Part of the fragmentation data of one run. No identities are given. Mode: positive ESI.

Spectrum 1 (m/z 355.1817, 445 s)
99.046 99
107.069 59
109.081 73
111.060 80
118.038 77
120.081 62
121.049 53
123.068 55
129.049 57
130.063 80
131.064 61
147.062 57
149.137 64
164.090 55
184.077 64
198.964 54
257.132 57
264.074 64
265.155 65
266.117 103
267.081 53
272.111 53
277.114 59
291.173 92
293.818 70
294.097 111
308.107 92
309.181 193
310.193 78
319.168 315
320.160 228
336.113 100
337.136 77
339.111 74
353.194 191
355.181 999

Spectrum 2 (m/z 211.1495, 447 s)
86.091 89
96.077 31
97.058 77
98.054 405
109.084 107
110.058 63
112.024 165
113.066 62
114.090 999
115.054 229
116.053 39
125.069 122
126.073 61
127.088 49
137.070 114
138.128 205
139.053 31
140.048 52
153.070 61
154.076 211
155.076 41
155.156 77
166.122 31
183.150 110

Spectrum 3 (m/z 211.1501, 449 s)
86.093 36
96.071 31
97.056 65
98.052 655
107.065 33
108.079 88
109.080 91
110.065 64
112.027 98
113.069 65
114.091 999
115.063 103
116.053 33
124.103 31
125.073 114
126.046 40
126.120 48
127.083 118
137.070 123
138.127 368
139.121 34
153.070 103
154.075 371
155.158 44
156.150 50
183.148 194
211.147 275

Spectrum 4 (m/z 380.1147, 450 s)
97.060 111
98.055 207
105.039 154
107.071 104
108.091 116
124.082 197
127.062 116
128.119 111
129.055 126
133.073 121
137.059 144
148.072 134
217.050 281
253.756 109
259.067 121
264.107 197
267.112 169
277.086 175
283.112 218
287.058 104
295.109 139
315.109 129
320.021 106
332.197 129
334.123 104
336.141 116
338.151 121
345.090 169
349.160 106
360.122 180
361.126 218
362.138 119
363.134 172
363.299 114
364.136 109
378.148 999

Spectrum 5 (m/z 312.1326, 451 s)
96.077 490
100.073 300
103.053 613
104.060 245
105.059 435
107.049 417
108.039 257
116.046 368
118.068 300
119.058 264
121.045 558
128.047 251
129.053 355
130.062 502
137.050 306
139.074 313
145.097 472
148.070 282
167.091 368
170.070 294
193.058 343
257.095 355
261.118 306
268.128 319
268.216 257
276.102 276
279.113 466
283.101 999
286.096 441
289.147 251
290.129 325
293.114 251
294.136 509
295.109 962
297.103 306
310.112 729

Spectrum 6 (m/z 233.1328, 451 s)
77.034 494
91.052 434
95.057 515
96.065 414
97.019 343
102.024 222
109.029 414
111.045 555
115.048 999
116.077 494
118.065 394
119.850 323
129.041 484
130.021 373
133.073 323
134.152 202
147.048 91
156.877 182
163.081 363
165.011 353
168.064 414
188.801 71
213.130 373
231.111 454

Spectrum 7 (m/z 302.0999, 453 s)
103.051 53
114.051 30
115.053 31
130.064 999
131.067 120
132.040 35
282.126 222
283.120 182
284.128 32
300.131 162
302.100 704

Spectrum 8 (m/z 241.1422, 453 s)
94.062 61
97.006 32
99.021 47
102.049 42
103.052 58
105.037 35
113.046 31
115.053 306
116.051 67
117.063 39
122.058 101
126.035 422
127.053 71
128.047 86
129.063 45
130.063 164
140.048 101
141.057 47
144.041 58
145.068 31
146.060 55
153.057 78
154.067 999
155.068 255
156.073 56
167.055 53
169.071 40
171.087 32
181.082 230
182.083 531
193.082 69
194.091 32
207.095 42
223.123 147

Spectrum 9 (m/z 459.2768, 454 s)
96.040 187
100.068 177
102.028 184
109.016 180
132.072 213
140.084 180
146.067 209
248.075 166
266.018 220
267.062 256
269.089 263
272.099 187
275.086 184
280.122 169
288.087 180
294.117 314
311.082 198
314.123 386
326.143 191
331.132 195
351.111 191
354.178 162
363.140 209
373.161 173
376.161 166
397.077 216
398.071 195
401.203 184
411.079 213
412.092 191
413.147 213
415.156 191
441.167 317
442.271 166
443.155 278
457.178 999

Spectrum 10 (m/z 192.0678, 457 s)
101.038 378
102.039 131
103.052 102
104.047 505
106.073 95
109.031 88
112.037 113
117.081 111
118.055 152
119.069 48
120.054 95
121.065 122
124.040 111
127.041 68
128.045 342
129.041 258
130.048 45
132.044 184
134.052 116
140.043 77
146.057 999
152.116 111
174.112 79

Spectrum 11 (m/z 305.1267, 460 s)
103.050 44
130.063 999
131.067 83
158.061 303
159.066 119
271.106 35
289.167 30
303.108 41
305.125 183

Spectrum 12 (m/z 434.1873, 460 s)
112.042 55
118.060 84
122.066 89
123.080 164
125.065 298
126.069 58
132.090 72
133.083 62
134.097 68
137.067 62
146.056 87
211.089 60
264.096 60
268.124 69
269.096 55
285.096 95
288.132 999
289.126 201
290.128 94
291.063 63
296.128 112
307.114 62
317.101 78
319.061 59
322.111 55
324.188 58
330.116 68
359.173 64
370.061 82
373.111 57
380.159 171
415.256 76
416.144 86
417.112 74
432.194 220
432.314 71

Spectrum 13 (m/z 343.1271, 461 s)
91.054 235
96.035 317
105.065 206
107.050 200
107.999 335
112.058 317
116.068 282
120.042 288
130.077 347
132.038 276
135.047 288
151.117 194
158.064 270
163.048 217
255.097 458
261.155 211
273.153 206
280.106 182
281.146 540
283.122 253
295.088 229
296.120 317
298.135 711
299.067 188
300.160 211
304.099 229
308.123 200
309.088 358
311.129 194
312.068 282
313.124 264
324.151 217
325.119 658
326.125 335
328.213 229
341.145 999

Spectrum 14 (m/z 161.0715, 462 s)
90.036 171
92.030 187
93.033 221
94.028 146
104.053 121
105.050 400
106.091 104
108.038 266
115.051 270
117.041 171
118.068 366
119.052 58
120.045 400
121.034 229
130.853 33
133.071 166
133.974 37
134.057 583
135.054 175
143.058 92
161.071 999

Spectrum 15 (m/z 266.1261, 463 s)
92.056 10
94.064 10
96.055 15
98.055 40
102.040 48
103.055 31
104.069 15
105.031 23
105.986 14
107.071 11
107.999 15
109.064 13
110.054 31
115.050 30
116.041 12
117.062 16
119.039 10
122.054 31
123.085 18
127.054 11
128.044 21
129.068 12
130.062 56
133.062 10
134.078 12
136.062 12
150.069 10
153.060 46
154.067 154
155.061 74
181.079 23
195.069 16
236.064 13
243.182 11
264.076 21
266.127 999

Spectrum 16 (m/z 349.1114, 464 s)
108.057 28
122.066 39
123.079 631
124.078 86
130.061 31
275.084 24
289.132 19
330.184 27
347.146 66
349.115 999

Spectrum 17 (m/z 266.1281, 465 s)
90.011 11
90.967 10
91.052 21
94.060 25
95.077 16
98.062 51
101.028 10
103.054 31
105.049 11
109.027 12
110.073 14
115.055 17
116.054 24
117.058 25
118.044 11
119.064 12
122.053 15
122.119 10
123.080 87
127.049 19
128.054 62
129.053 16
130.062 51
136.057 33
137.049 17
141.056 19
145.067 18
153.060 31
154.065 268
155.059 99
156.055 20
163.104 14
169.076 22
181.078 58
264.134 19
266.129 999

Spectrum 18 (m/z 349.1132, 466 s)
108.047 60
122.068 46
123.078 859
124.083 64
306.119 27
332.116 29
347.155 67
349.116 999

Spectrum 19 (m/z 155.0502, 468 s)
58.912 44
91.047 999
91.217 103
92.057 345
133.496 154

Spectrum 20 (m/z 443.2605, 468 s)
99.036 196
100.069 188
106.063 424
111.059 277
117.068 192
133.044 204
136.074 208
147.043 171
209.079 175
233.122 236
266.152 298
270.097 236
273.171 216
274.151 950
276.083 175
281.141 188
293.132 249
296.132 192
299.135 261
302.134 175
305.120 339
308.104 285
310.130 241
312.164 934
320.090 261
341.093 175
358.117 224
361.184 175
392.087 232
399.113 359
400.091 236
425.170 510
426.125 188
427.204 273
441.190 999
441.348 245

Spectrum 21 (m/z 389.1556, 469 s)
99.085 43
103.054 44
107.052 54
118.032 87
119.017 37
120.047 54
124.072 58
130.059 39
136.140 46
161.066 39
186.085 36
256.080 41
261.098 53
267.114 39
270.111 43
275.086 78
282.123 52
283.144 53
285.114 40
290.166 40
306.062 50
309.081 59
311.136 46
316.114 43
317.192 41
324.134 41
326.102 38
328.143 41
329.076 43
332.135 41
346.101 41
355.122 37
362.160 41
371.345 44
387.137 106
389.155 999

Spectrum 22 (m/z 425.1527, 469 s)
95.058 54
103.044 53
105.062 57
114.081 119
118.060 115
130.060 62
146.072 55
162.090 75
262.112 55
267.146 89
269.109 999
270.049 119
270.110 97
271.105 54
273.135 57
280.027 53
281.167 62
282.126 86
288.091 73
293.142 55
294.147 55
295.163 64
299.100 105
300.126 729
301.141 160
304.125 60
317.191 60
321.124 98
348.144 68
353.243 65
380.142 60
384.291 55
385.660 90
406.154 145
407.156 148
423.194 244

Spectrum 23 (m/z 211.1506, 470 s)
94.061 51
96.079 30
97.070 35
98.055 300
99.060 36
108.081 49
109.079 32
110.061 44
114.091 999
115.092 67
125.071 32
127.083 70
137.066 45
138.128 162
139.133 36
154.071 76
155.157 32
166.126 45
183.151 62
211.151 172

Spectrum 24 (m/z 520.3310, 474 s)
89.054 39
133.086 145
267.072 36
277.171 35
283.173 56
292.136 41
296.078 84
300.144 55
308.121 39
309.081 39
310.010 40
310.119 41
311.115 102
313.232 52
322.112 45
322.189 41
327.193 81
328.077 38
329.078 68
335.092 50
346.147 46
353.214 136
357.168 35
365.221 51
371.222 66
375.117 36
376.138 43
415.251 111
434.158 51
437.173 38
459.274 140
491.214 46
493.204 63
503.308 999
504.303 256
518.199 172

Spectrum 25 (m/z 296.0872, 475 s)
94.050 205
95.062 205
97.065 201
102.090 162
103.046 213
104.045 260
107.054 166
108.090 184
109.081 192
109.998 226
115.058 312
116.052 179
118.065 636
119.040 128
120.040 188
122.064 205
123.078 184
129.046 179
129.992 213
146.054 175
167.056 175
182.080 192
252.118 226
262.107 273
264.138 213
267.109 594
277.137 158
278.041 329
278.166 145
279.152 337
281.135 517
282.135 149
285.100 145
293.089 158
293.761 324
294.108 999

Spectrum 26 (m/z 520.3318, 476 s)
133.085 106
300.136 55
308.125 41
309.188 117
327.200 34
353.212 59
371.222 52
397.246 57
415.247 63
459.274 75
460.276 46
503.304 999
504.312 170
518.175 50
520.329 148

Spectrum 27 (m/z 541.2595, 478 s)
102.054 50
107.070 48
109.050 62
110.060 41
122.057 41
152.012 39
251.037 41
258.062 46
263.123 50
265.122 47
266.130 41
267.093 49
274.137 77
275.041 41
294.119 40
296.107 40
299.129 69
300.140 78
305.139 74
306.152 45
316.982 44
319.051 42
323.077 45
329.068 43
338.110 43
352.117 51
356.085 50
370.024 41
377.141 51
417.129 40
467.047 41
506.125 48
525.201 70
538.233 52
539.252 105
541.258 999

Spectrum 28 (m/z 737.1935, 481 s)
111.046 63
115.049 30
129.056 121
143.054 30
147.060 54
187.027 196
205.037 387
206.035 39
223.047 237
224.051 51
306.107 167
369.101 999
370.103 219
371.102 66

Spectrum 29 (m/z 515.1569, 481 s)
95.021 528
114.054 528
120.077 528
125.052 985
132.065 557
258.077 728
263.079 542
264.074 500
267.160 685
268.097 500
277.126 742
279.086 514
295.088 685
297.104 771
299.111 528
306.021 599
307.079 557
319.122 599
322.122 485
336.155 557
352.129 628
353.186 656
356.936 514
357.132 685
360.145 542
369.096 585
372.154 528
421.101 500
435.226 500
451.013 628
451.197 999
480.298 642
495.198 571
512.168 585
513.241 614
513.305 500

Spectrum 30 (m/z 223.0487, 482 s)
103.052 148
105.036 164
115.054 999
116.057 153
131.044 99
147.043 30

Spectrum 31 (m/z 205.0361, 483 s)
89.032 82
91.041 68
94.031 75
102.051 54
103.055 198
104.059 47
105.067 117
108.047 98
111.012 58
114.055 124
115.052 999
116.052 235
118.052 51
120.074 52
128.055 51
131.049 119
132.050 33
142.119 52
171.036 55

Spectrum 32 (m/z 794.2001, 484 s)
263.042 377
264.040 56
265.091 43
280.041 432
281.041 101
281.185 30
282.043 107
296.093 35
328.223 32
335.087 33
344.060 35
381.131 54
389.127 31
391.067 42
426.105 999
426.276 46
427.116 414
428.108 176
429.147 54
430.173 65
476.087 31
573.132 35
640.201 33
648.918 30

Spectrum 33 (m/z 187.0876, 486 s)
91.050 263
92.046 147
102.043 999
103.058 122
104.045 304
105.047 83
106.866 42
111.053 86
114.031 113
114.088 72
115.054 365
116.048 235
117.055 338
119.085 144
120.045 113
121.049 108
125.035 69
126.028 133
128.052 196
129.053 141
130.035 174
131.061 147
132.069 102
141.054 91
142.064 199
145.050 133
147.061 238
157.074 77
160.082 91

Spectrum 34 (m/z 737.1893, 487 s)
125.024 56
137.045 48
205.029 97
206.042 69
223.039 192
225.041 52
263.084 50
300.110 53
306.103 112
307.112 69
309.122 115
329.098 82
335.097 51
354.101 47
366.162 60
366.303 67
368.190 135
369.104 999
370.116 174
371.066 51
372.104 63
372.180 55
394.160 58
406.154 66
409.986 61
411.107 49
412.147 52
427.208 60
447.176 52
448.137 49
449.298 50
475.089 52
479.039 57
496.150 51
506.163 50
684.190 55

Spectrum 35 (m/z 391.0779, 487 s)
107.041 698
109.054 944
121.025 561
134.049 643
137.035 479
258.073 534
260.082 547
265.126 520
272.102 712
279.024 575
281.085 547
283.099 616
289.116 547
298.999 506
304.133 780
305.019 520
306.123 698
327.134 684
328.090 985
328.198 602
330.202 520
337.076 616
343.099 520
345.092 493
348.085 506
354.098 643
355.090 561
356.151 725
358.120 725
359.188 534
360.896 561
363.181 739
371.180 999
374.172 725
378.139 602
389.181 999

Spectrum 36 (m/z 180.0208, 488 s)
89.030 264
92.057 348
96.035 251
99.024 58
105.072 135
107.063 490
108.085 483
111.046 309
117.055 999
118.057 419
119.065 90
121.086 116
124.070 251
137.074 548
145.036 271
152.097 245

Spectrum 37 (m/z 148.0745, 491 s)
52.284 250
83.579 261
91.052 999
91.365 250
131.062 434

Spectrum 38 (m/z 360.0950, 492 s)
92.048 53
95.049 85
96.049 51
103.048 52
105.040 55
107.006 47
120.041 55
123.981 52
214.102 57
251.180 62
257.157 54
263.079 999
264.085 292
267.067 59
270.092 87
272.114 63
273.107 46
288.153 55
295.185 60
296.100 78
299.087 60
300.092 56
304.131 51
309.087 84
315.135 68
319.129 45
325.183 44
327.093 56
327.176 45
333.126 69
341.096 56
342.158 76
344.149 127
345.147 47
358.123 203
358.227 209

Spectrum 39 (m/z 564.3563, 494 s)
133.091 68
283.048 44
283.183 58
309.189 106
310.048 52
311.091 49
327.201 53
328.083 65
328.197 36
333.109 42
353.212 119
356.069 320
371.220 40
394.686 34
397.101 79
402.144 34
415.255 55
429.114 48
432.410 34
435.136 37
441.262 40
460.286 51
462.063 37
474.191 39
492.183 50
493.188 38
503.318 97
510.228 40
518.207 39
538.204 131
547.143 40
547.331 999
548.337 357
549.321 107
562.209 85
564.355 328

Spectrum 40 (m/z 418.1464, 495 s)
98.058 117
106.065 34
109.047 35
114.094 166
117.066 39
127.017 45
127.073 61
130.060 62
134.087 35
136.103 43
137.066 37
138.128 57
161.071 36
162.093 41
211.145 103
263.119 36
270.081 131
278.053 39
283.125 54
284.093 41
285.060 68
288.085 57
289.061 37
292.102 47
295.236 53
302.100 999
303.096 144
304.097 51
305.233 37
314.092 82
324.117 36
344.146 50
398.112 39
401.131 81
402.183 44
416.159 112

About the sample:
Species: Bacteria (unidentified marine isolate)
Acquired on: micrOTOF-Q II
Sample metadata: extract: ethyl acetate; medium: A1 liquid medium; material: bacterial culture extract; method: C18 reverse phase, ESI positive, micrOTOF-Q II; insecticidal activity class: C
Study: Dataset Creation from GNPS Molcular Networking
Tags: Marine, Bacteria
